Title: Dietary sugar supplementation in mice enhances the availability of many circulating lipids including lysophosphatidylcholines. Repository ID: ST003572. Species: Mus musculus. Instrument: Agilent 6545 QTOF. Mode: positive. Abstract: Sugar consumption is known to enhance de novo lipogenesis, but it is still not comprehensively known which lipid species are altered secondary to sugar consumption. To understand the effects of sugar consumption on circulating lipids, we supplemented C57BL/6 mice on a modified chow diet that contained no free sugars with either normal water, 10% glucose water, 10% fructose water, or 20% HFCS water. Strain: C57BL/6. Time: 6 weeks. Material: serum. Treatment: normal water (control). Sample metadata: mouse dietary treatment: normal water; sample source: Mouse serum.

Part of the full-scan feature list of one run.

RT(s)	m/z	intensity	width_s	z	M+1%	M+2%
106	179.1	4.7e2	12	-	-	-
106	208.2	4.5e2	3	-	-	-
106	230.2	4.1e2	3	-	-	-
106	161.1	4.0e2	6	-	-	-
106	499.3	2.7e2	5	-	-	-
107	265.1	9.9e2	8	-	-	-
107	315.2	4.6e2	9	-	-	-
107	208.2	4.2e2	5	-	-	-
107	428.3	3.0e2	4	-	-	-
107	466.2	8.1e2	6	-	-	-
107	668.5	7.6e2	11	-	-	-
107	279.3	5.4e2	5	-	-	-
107	293.2	4.9e2	7	-	-	-
107	446.3	4.5e2	12	-	-	-
107	452.2	4.0e2	7	-	-	-
108	184.2	1.8e3	5	-	-	-
108	449.1	1.1e3	6	1	34	-
108	243.2	4.7e2	4	-	-	-
108	446.0	8.0e2	6	-	-	-
108	195.2	3.8e2	9	-	-	-
108	393.1	2.5e2	4	-	-	-
109	668.0	6.7e2	19	-	-	-
109	538.3	5.5e2	6	-	-	-
109	473.1	4.7e2	6	-	-	-
109	814.8	2.8e2	3	-	-	-
109	385.3	9.3e2	6	-	-	-
109	552.3	4.1e2	6	-	-	-
109	572.4	2.8e2	3	-	-	-
110	390.3	4.3e2	4	-	-	-
110	209.2	6.6e2	8	-	-	-
110	389.6	4.9e2	8	-	-	-
111	431.2	5.1e2	3	-	-	-
111	274.2	7.4e2	6	-	-	-
111	347.2	5.3e2	5	-	-	-
112	280.3	4.8e2	18	-	-	-
112	1166.7	3.7e2	9	-	-	-
112	257.2	3.5e2	5	-	-	-
112	223.2	3.4e2	10	-	-	-
112	239.2	9.9e2	5	-	-	-
112	209.2	5.1e2	5	-	-	-
112	1474.7	2.8e2	4	-	-	-
113	398.3	7.9e2	7	-	-	-
113	279.2	6.6e2	9	-	-	-
113	804.5	3.8e2	34	-	-	-
113	221.2	3.7e2	7	-	-	-
113	175.1	7.0e2	8	-	-	-
113	369.3	4.1e2	3	-	-	-
113	236.2	4.0e2	9	-	-	-
113	512.3	4.0e2	4	-	-	-
113	197.2	3.0e2	6	-	-	-
114	228.2	1.8e3	7	1	19	-
114	200.2	1.2e3	3	-	-	-
114	193.2	7.9e2	5	-	-	-
114	240.2	4.7e2	4	-	-	-
114	357.2	4.7e2	3	-	-	-
114	261.1	4.3e2	2	-	-	-
114	244.2	2.8e2	5	-	-	-
115	368.3	1.3e3	9	-	-	-
115	351.2	1.1e3	6	-	-	-
115	373.2	8.3e2	5	-	-	-
115	486.4	3.8e2	4	-	-	-
115	1342.7	2.9e2	12	-	-	-
115	446.3	1.4e3	9	1	37	-
115	219.1	4.3e2	8	-	-	-
115	880.8	2.5e2	5	-	-	-
116	163.1	7.6e2	5	-	-	-
117	246.2	1.5e3	6	-	-	-
117	467.3	3.6e2	7	-	-	-
117	219.2	9.1e2	6	-	-	-
117	508.2	8.9e2	6	-	-	-
117	185.1	7.7e2	7	-	-	-
117	514.4	5.9e2	11	-	-	-
117	533.3	5.1e2	9	-	-	-
117	527.3	3.2e2	3	-	-	-
118	445.2	7.1e2	9	-	-	-
118	189.1	6.7e2	7	-	-	-
118	622.4	6.3e2	5	-	-	-
118	813.3	4.3e2	5	-	-	-
118	505.3	1.4e3	7	-	-	-
118	159.1	1.1e3	6	-	-	-
118	447.3	4.8e2	12	-	-	-
118	231.1	4.5e2	6	-	-	-
118	207.1	3.7e2	5	-	-	-
119	411.2	8.9e2	8	-	-	-
119	527.3	4.7e2	3	-	-	-
119	515.4	2.9e2	3	-	-	-
119	812.3	1.0e3	6	-	-	-
119	203.1	8.6e2	8	-	-	-
120	327.2	5.9e2	8	-	-	-
120	506.3	4.0e2	4	-	-	-
120	636.4	3.1e2	3	-	-	-
120	390.9	3.0e2	2	-	-	-
120	433.2	1.1e3	9	-	-	-
120	223.2	4.2e2	5	-	-	-
120	372.3	2.9e2	6	-	-	-
121	456.3	8.4e2	8	-	-	-
121	477.3	7.6e2	8	-	-	-
121	418.2	4.6e2	9	-	-	-
121	588.4	3.8e2	4	-	-	-
121	157.1	4.1e2	7	-	-	-
